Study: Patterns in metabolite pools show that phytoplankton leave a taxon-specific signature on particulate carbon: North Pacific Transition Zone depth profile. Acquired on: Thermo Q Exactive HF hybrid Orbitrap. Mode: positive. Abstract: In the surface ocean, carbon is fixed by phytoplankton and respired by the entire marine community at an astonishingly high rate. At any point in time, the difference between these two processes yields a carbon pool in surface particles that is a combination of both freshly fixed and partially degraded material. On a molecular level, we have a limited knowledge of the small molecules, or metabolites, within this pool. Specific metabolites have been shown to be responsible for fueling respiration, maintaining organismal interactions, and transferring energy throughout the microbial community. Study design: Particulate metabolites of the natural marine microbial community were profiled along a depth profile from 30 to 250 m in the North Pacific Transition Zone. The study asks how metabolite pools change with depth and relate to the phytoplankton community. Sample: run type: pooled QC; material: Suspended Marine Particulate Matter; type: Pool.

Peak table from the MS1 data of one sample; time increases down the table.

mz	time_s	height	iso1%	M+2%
101.060	185	3.2e4	-	-
280.121	185	2.6e4	-	-
166.061	186	8.5e4	-	-
180.045	186	3.6e4	-	-
189.002	186	3.2e4	-	-
135.092	187	3.1e4	-	-
211.300	187	3.1e4	-	-
212.895	187	2.9e4	-	-
73.077	188	6.1e4	-	-
312.910	188	5.8e4	-	-
314.185	188	4.3e4	-	-
484.058	188	3.6e4	-	-
169.134	188	3.3e4	-	-
226.108	188	3.0e4	-	-
60.056	188	2.8e4	-	-
353.353	188	2.7e4	-	-
167.007	189	9.7e4	-	-
187.004	189	7.2e4	-	-
368.822	189	6.2e4	-	-
279.159	189	5.5e4	-	-
446.865	189	4.8e4	-	-
356.938	189	4.5e4	-	-
244.264	189	4.1e4	-	-
325.849	189	3.8e4	-	-
218.139	189	3.0e4	-	-
161.082	189	3.0e4	-	-
237.946	189	2.9e4	-	-
119.086	189	2.8e4	-	-
140.071	189	2.6e4	-	-
245.150	189	2.6e4	-	-
236.910	190	4.7e4	-	-
177.055	190	3.7e4	-	-
181.014	190	3.5e4	-	-
367.952	190	2.9e4	-	-
578.275	190	2.8e4	-	-
184.108	190	2.8e4	-	-
196.885	191	3.9e4	-	-
237.123	192	4.2e4	-	-
547.815	192	3.8e4	-	-
272.150	192	3.7e4	-	-
634.271	192	3.3e4	-	-
166.050	192	3.0e4	-	-
340.619	192	2.8e4	-	-
181.134	192	2.7e4	-	-
113.084	192	2.7e4	-	-
221.898	193	1.6e5	-	-
194.887	193	1.5e5	-	-
219.899	193	1.4e5	-	-
281.888	193	1.1e5	-	-
234.912	193	5.5e4	-	-
415.777	193	4.4e4	-	-
176.093	193	4.2e4	-	-
133.076	193	3.8e4	-	-
275.937	193	3.0e4	-	-
105.954	194	1.1e5	-	-
413.778	194	8.1e4	-	-
328.842	194	5.1e4	-	-
411.780	194	4.1e4	-	-
98.080	194	2.8e4	-	-
552.209	194	2.7e4	-	-
165.008	195	1.7e5	-	-
244.119	195	4.2e4	-	-
101.060	195	3.6e4	-	-
64.065	195	2.9e4	-	-
192.888	195	1.6e5	-	-
717.127	195	3.2e4	-	-
145.097	197	4.2e4	-	-
209.129	197	2.9e4	-	-
298.274	197	2.6e4	-	-
150.113	198	1.1e5	-	-
63.058	198	3.8e4	-	-
177.102	198	3.4e4	-	-
139.988	198	3.3e4	-	-
223.096	198	3.0e4	-	-
100.051	198	2.7e4	-	-
396.169	199	2.7e4	-	-
213.094	200	1.4e5	-	-
190.050	200	4.7e4	-	-
198.113	200	3.4e4	-	-
199.144	200	2.9e4	-	-
172.097	200	2.9e4	-	-
148.039	200	2.9e4	-	-
150.078	200	2.8e4	-	-
121.076	200	2.7e4	-	-
225.123	201	3.5e4	-	-
328.202	201	3.5e4	-	-
161.096	201	3.4e4	-	-
156.113	201	3.0e4	-	-
165.139	201	2.7e4	-	-
342.218	201	2.7e4	-	-
284.149	202	1.1e5	-	-
243.207	202	7.7e4	-	-
187.097	202	4.3e4	-	-
211.300	202	3.8e4	-	-
394.189	202	3.8e4	-	-
192.138	202	3.6e4	-	-
132.077	202	3.2e4	-	-
222.124	202	3.0e4	-	-
226.108	202	2.9e4	-	-
339.265	202	2.5e4	-	-
